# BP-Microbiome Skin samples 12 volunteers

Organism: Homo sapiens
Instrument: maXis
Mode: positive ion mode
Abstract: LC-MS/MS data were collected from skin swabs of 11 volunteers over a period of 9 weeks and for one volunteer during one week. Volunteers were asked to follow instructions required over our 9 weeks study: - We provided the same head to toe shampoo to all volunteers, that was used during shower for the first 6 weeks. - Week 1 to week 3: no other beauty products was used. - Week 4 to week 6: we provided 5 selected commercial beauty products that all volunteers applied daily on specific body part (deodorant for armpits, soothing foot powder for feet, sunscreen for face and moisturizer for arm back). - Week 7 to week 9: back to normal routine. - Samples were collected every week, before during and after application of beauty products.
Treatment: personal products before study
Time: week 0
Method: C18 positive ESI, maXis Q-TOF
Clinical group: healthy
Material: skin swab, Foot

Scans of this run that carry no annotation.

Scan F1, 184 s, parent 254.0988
         m/e    Abundance
-------------------------
      95.088           23
     125.126           44
     126.051           30
     129.091           36
     132.083           29
     149.132           31
     171.132           21
     172.096           52
     178.133           34
     197.927           19
     212.082           39
     212.969           41
     213.192           28
     219.137           25
     222.042           40
     225.007           36
     234.119           43
     235.093           42
     239.140           42
     251.062           25
     254.100          100

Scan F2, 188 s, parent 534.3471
         m/e    Abundance
-------------------------
     103.073           90
     123.038           42
     133.087           67
     145.045           41
     177.108           47
     214.102           43
     234.080           48
     265.142           40
     292.121           48
     305.136           47
     361.028           40
     388.151           40
     389.131           48
     418.260           56
     446.769           42
     489.305           41
     498.006           56
     517.319           63
     517.368           55
     518.318           44
     519.337           52
     534.346          100

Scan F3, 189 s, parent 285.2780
         m/e    Abundance
-------------------------
      97.062           70
     111.115           62
     125.093           44
     130.066           17
     133.087           52
     136.104           58
     139.115           48
     160.067           57
     163.110           41
     163.150          100
     179.100           61
     181.117           49
     194.081           44
     207.095           54
     207.143           41
     220.080           77
     232.098           55
     249.122           33
     267.126           36
     267.188           41
     269.170           18
     285.279           35

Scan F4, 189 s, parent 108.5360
         m/e    Abundance
-------------------------
      87.004           94
      90.947           90
      93.060          100
      98.010           84
      98.888           17
      98.928           24
     100.125           33

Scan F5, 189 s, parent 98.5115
         m/e    Abundance
-------------------------
      79.014           91
      81.071           82
      87.004           83
      88.025           92
      96.013          100

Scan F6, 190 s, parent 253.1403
         m/e    Abundance
-------------------------
      95.053           19
      99.986           14
     117.101           19
     133.124           13
     137.024           12
     161.072           11
     172.099           18
     185.986           14
     191.134            9
     206.083            7
     211.096           12
     211.943           10
     214.012            7
     218.049           11
     226.125            3
     235.123           11
     235.176           16
     248.003            9
     253.141          100

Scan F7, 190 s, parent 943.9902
         m/e    Abundance
-------------------------
     110.066           21
     156.949           27
     173.099           21
     183.062           21
     217.085           20
     325.132           25
     361.659           17
     387.196           19
     398.980           18
     412.203           19
     542.707           18
     583.125           18
     603.206           31
     613.046           18
     682.139           17
     689.375           17
     697.100           27
     744.172           18
     788.690           24
     847.055           17
     918.182           17
     943.993          100

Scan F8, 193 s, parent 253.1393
         m/e    Abundance
-------------------------
      85.108           11
      87.043           20
      97.103           15
     113.134           12
     119.015           14
     121.066           18
     129.053           11
     132.033           15
     172.102           14
     192.997           16
     194.070           11
     194.996           16
     195.118           13
     198.075           16
     211.102           15
     214.032           12
     218.050           12
     219.119           12
     229.064           14
     234.975           13
     248.988           17
     253.139          100

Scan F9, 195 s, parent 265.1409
         m/e    Abundance
-------------------------
      98.069           23
     118.897           11
     159.033           15
     167.102           17
     179.042           13
     183.861           10
     199.103           12
     206.029           19
     209.142           23
     220.965           28
     223.089           15
     233.165           21
     241.081            4
     243.122           10
     245.150            5
     246.235            3
     249.185           14
     265.139          100

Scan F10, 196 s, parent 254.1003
         m/e    Abundance
-------------------------
      91.058           38
      99.990           41
     130.085           31
     133.104           22
     135.963           27
     159.113           23
     172.097           39
     195.910           18
     212.085           29
     219.211           19
     226.996           34
     235.124           22
     237.964           16
     238.225           35
     249.116           27
     254.099          100

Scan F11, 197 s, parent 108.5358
         m/e    Abundance
-------------------------
      87.005          100
      87.023           18
      96.013           69
      98.016           97
      98.860           64
      98.955           16

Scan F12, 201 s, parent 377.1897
         m/e    Abundance
-------------------------
      98.071           55
     143.116          100
     144.856           57
     149.985           41
     187.105           82
     189.049           33
     215.098           38
     241.105           56
     247.171           35
     248.079           53
     283.019           38
     289.071           50
     291.042           39
     317.241           42
     329.195           37
     333.088           41
     333.135           40
     356.055           53
     374.892           50
     375.173           41
     375.223           59
     377.193           35
